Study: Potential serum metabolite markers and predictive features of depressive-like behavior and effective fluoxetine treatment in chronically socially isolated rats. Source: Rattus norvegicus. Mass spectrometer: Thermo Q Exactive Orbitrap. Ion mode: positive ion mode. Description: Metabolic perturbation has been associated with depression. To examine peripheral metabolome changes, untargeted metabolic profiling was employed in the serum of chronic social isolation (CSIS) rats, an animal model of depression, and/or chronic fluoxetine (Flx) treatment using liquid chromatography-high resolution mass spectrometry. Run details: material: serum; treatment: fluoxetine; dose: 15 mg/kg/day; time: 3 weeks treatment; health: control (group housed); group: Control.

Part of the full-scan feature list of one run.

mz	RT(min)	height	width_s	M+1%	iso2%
284.3303	10.61	5.1e4	16	-	-
122.0962	10.61	4.9e4	20	-	-
222.1133	10.61	4.6e4	20	-	-
111.0914	10.61	4.3e4	16	-	-
113.0708	10.61	3.0e4	16	-	-
127.0499	10.67	1.4e6	10	-	-
182.0573	10.67	7.8e5	13	-	-
166.0859	10.67	7.0e5	13	-	-
146.0808	10.67	6.5e5	13	-	-
79.0289	10.67	3.7e5	550	-	-
196.0731	10.67	2.8e5	23	-	-
102.1276	10.67	2.4e5	33	-	-
216.1337	10.67	2.4e5	10	-	-
66.0338	10.67	1.4e5	46	-	-
342.3355	10.67	1.0e5	33	-	-
85.0669	10.67	8.6e4	52	-	-
162.1233	10.72	1.6e6	13	14	93
162.1008	10.72	1.1e6	16	-	-
162.0983	10.72	1.0e6	13	-	-
144.0650	10.72	4.4e5	26	-	-
60.0804	10.72	4.1e5	16	-	-
114.8925	10.72	9.0e4	16	-	-
103.0388	10.78	1.3e6	13	-	-
140.9946	10.78	8.1e5	13	-	-
284.0286	10.78	7.7e5	13	-	-
274.8725	10.78	3.8e5	16	-	-
60.0806	10.78	3.3e5	16	-	-
112.8956	10.78	3.0e5	20	-	-
212.9556	10.78	2.5e5	16	-	-
358.8335	10.78	1.5e5	16	-	-
100.1117	10.78	9.8e4	53	-	-
794.6126	10.83	1.4e6	10	-	-
166.9504	10.83	4.9e5	16	-	-
162.1669	10.83	3.7e5	16	-	-
80.9866	10.83	1.9e5	13	-	-
442.7944	10.83	1.5e5	16	-	-
201.0658	10.83	1.4e5	13	-	-
526.7553	10.83	1.3e5	20	-	-
85.0273	10.83	1.2e5	23	-	-
534.2938	10.83	7.4e4	43	-	-
103.0945	10.83	4.7e4	29	-	-
126.0547	10.89	7.9e4	56	-	-
134.0810	10.94	5.0e5	10	-	-
162.0886	10.94	4.4e5	23	-	-
103.0864	10.94	2.0e5	13	-	-
233.0781	10.94	1.7e5	26	-	-
60.0808	10.94	1.5e5	16	-	-
106.9503	10.94	1.3e5	26	-	-
83.0514	10.94	1.1e5	36	-	-
82.0525	10.94	5.4e4	66	-	-
153.0656	10.94	5.2e4	26	-	-
137.1007	10.94	5.1e4	20	-	-
101.0707	10.94	4.5e4	20	-	-
195.0526	10.99	1.4e6	13	-	-
182.9848	10.99	7.4e5	29	-	-
146.9801	10.99	4.2e5	33	-	-
224.0112	10.99	1.3e5	13	-	-
146.1172	10.99	7.3e4	26	-	-
139.9875	10.99	7.3e4	23	-	-
67.0292	10.99	6.3e4	59	-	-
92.1100	10.99	4.4e4	20	-	-
141.1132	11.05	8.5e5	17	-	-
125.0150	11.05	5.7e5	36	-	-
197.0004	11.05	2.0e5	26	-	-
138.9949	11.05	2.0e5	29	-	-
69.0447	11.05	1.1e5	23	-	-
181.0588	11.05	9.2e4	23	-	-
124.0887	11.05	9.1e4	23	-	-
230.1513	11.05	8.6e4	13	-	-
116.1067	11.05	8.4e4	29	-	-
215.1385	11.05	8.2e4	26	-	-
181.0141	11.05	6.8e4	13	-	-
111.0915	11.05	5.8e4	29	-	-
142.1225	11.05	5.8e4	23	-	-
168.1227	11.05	5.6e4	13	-	-
158.1172	11.10	1.3e6	33	8	-
144.9818	11.10	8.3e5	26	-	-
88.0755	11.10	6.5e5	29	-	-
60.0558	11.10	4.9e5	23	-	-
130.1588	11.10	4.7e5	33	15	-
210.0844	11.10	2.5e5	20	-	-
185.9594	11.10	1.8e5	17	-	-
66.0338	11.10	1.3e5	39	-	-
342.3354	11.10	1.1e5	23	-	-
151.0962	11.10	8.4e4	20	-	-
155.1177	11.10	7.5e4	23	-	-
96.0442	11.10	6.8e4	39	-	-
146.1651	11.10	6.0e4	13	-	-
128.1068	11.10	5.8e4	26	-	-
83.0491	11.10	4.4e4	20	-	-
87.0997	11.10	4.0e4	23	-	-
236.0829	11.10	3.2e4	20	-	-
171.0760	11.16	1.3e6	17	-	-
198.0868	11.16	9.7e5	13	-	-
61.0398	11.16	9.2e5	59	-	-
148.0964	11.16	7.9e5	13	-	-
127.0186	11.16	6.9e5	10	-	-
163.9774	11.16	6.7e5	13	-	-
138.0546	11.16	4.1e5	26	-	-
130.0495	11.16	4.1e5	17	-	-
442.1693	11.16	3.9e5	13	-	-
173.0916	11.16	3.6e5	10	-	-
195.1222	11.16	1.4e5	26	-	-
240.1055	11.16	1.3e5	68	-	-
88.1119	11.16	9.3e4	30	-	-
142.0859	11.16	8.7e4	23	-	-
204.1225	11.16	7.7e4	23	-	-
83.0807	11.16	7.5e4	29	-	-
222.1134	11.16	7.3e4	23	-	-
119.0831	11.16	6.7e4	17	-	-
92.0367	11.16	6.1e4	16	-	-
227.0835	11.16	4.8e4	20	-	-
212.1024	11.21	1.5e6	13	-	-
215.0691	11.21	1.5e6	13	-	-
151.0532	11.21	1.4e6	13	-	-
86.0598	11.21	9.7e5	13	-	-
83.0576	11.21	5.2e5	29	-	-
161.0917	11.21	4.7e5	13	-	-
114.0547	11.21	3.9e5	13	-	-
127.0120	11.21	1.5e5	36	-	-
68.0495	11.21	1.5e5	13	-	-
129.1020	11.21	1.5e5	13	-	-
124.0866	11.21	1.3e5	17	-	-
227.1380	11.21	1.2e5	16	-	-
133.0627	11.21	1.1e5	13	-	-
174.0869	11.21	1.0e5	13	-	-
125.1072	11.21	7.9e4	26	-	-
76.0755	11.21	5.8e4	26	-	-
496.3384	11.27	9.3e5	13	28	-
162.0757	11.27	8.1e5	13	-	-
213.1228	11.27	7.7e5	16	-	-
90.0572	11.27	7.5e5	10	-	-
79.9895	11.27	6.6e5	13	-	-
217.1179	11.27	6.2e5	10	-	-
146.0808	11.27	5.4e5	20	-	-
524.3697	11.27	5.0e5	13	19	-
520.3384	11.27	4.3e5	13	-	-
112.0755	11.27	3.6e5	16	-	-
544.3380	11.27	3.2e5	13	-	-
758.5667	11.27	2.7e5	13	41	-
212.0945	11.27	2.0e5	13	-	-
522.3539	11.27	1.8e5	13	-	-
98.0598	11.27	1.4e5	13	-	-
782.5655	11.27	1.3e5	10	-	-
786.5980	11.27	9.4e4	16	-	-
278.1229	11.27	8.8e4	17	-	-
91.0518	11.32	7.5e5	10	-	-
121.0624	11.32	4.1e5	10	-	-
169.9854	11.32	3.8e5	16	-	-
84.0442	11.32	3.7e5	20	-	-
154.9898	11.32	1.9e5	26	-	-
178.0860	11.32	1.5e5	10	-	-
118.0902	11.32	7.8e4	23	-	-
328.3198	11.32	6.3e4	26	-	-
115.0500	11.38	1.5e5	20	-	-
90.9739	11.43	1.0e6	36	-	-
300.0033	11.43	9.3e5	10	-	-
64.0138	11.43	6.7e5	13	-	-
269.9928	11.43	6.5e5	10	-	-
181.0079	11.43	1.6e5	42	-	-
226.9465	11.48	1.4e6	26	-	-
90.9793	11.48	7.8e5	13	-	-
90.9725	11.48	5.2e5	23	-	-
338.9641	11.48	4.3e5	33	-	-
601.3829	11.48	3.5e5	20	46	-
146.0186	11.48	3.1e5	29	-	-
573.8951	11.48	2.9e5	26	-	-
105.0303	11.48	2.4e5	13	-	-
202.9898	11.48	2.3e5	29	-	-
105.0705	11.48	1.8e5	10	-	-
90.9667	11.48	1.7e5	10	-	-
105.0350	11.48	1.7e5	29	-	-
458.9441	11.48	1.6e5	26	-	-
420.8838	11.48	1.5e5	29	-	-
105.0523	11.48	1.4e5	20	-	-
180.0991	11.48	1.3e5	33	-	-
73.7333	11.48	1.2e5	29	-	-
80.9477	11.48	1.2e5	36	-	-
160.0754	11.48	9.9e4	59	-	-
85.0669	11.48	9.6e4	88	-	-
826.8567	11.48	9.0e4	26	-	-
716.8774	11.54	1.6e6	26	9	-
106.0391	11.54	1.3e6	16	-	-
784.8642	11.54	1.1e6	23	13	-
65.0128	11.54	9.6e5	26	-	-
805.3450	11.54	9.2e5	20	58	-
811.8506	11.54	8.6e5	16	-	-
777.8564	11.54	8.6e5	16	-	-
852.8522	11.54	8.3e5	26	-	-
771.3500	11.54	8.0e5	16	-	-
675.8759	11.54	7.7e5	23	-	-
737.3576	11.54	7.2e5	16	49	-
709.8696	11.54	7.2e5	20	-	-
703.3641	11.54	6.6e5	20	-	-
669.3702	11.54	6.5e5	23	55	-
743.8632	11.54	5.7e5	20	-	-
873.3317	11.54	5.5e5	20	55	-
635.3762	11.54	5.5e5	20	-	-
158.9708	11.54	5.0e5	29	-	-
845.8427	11.54	4.8e5	23	-	-
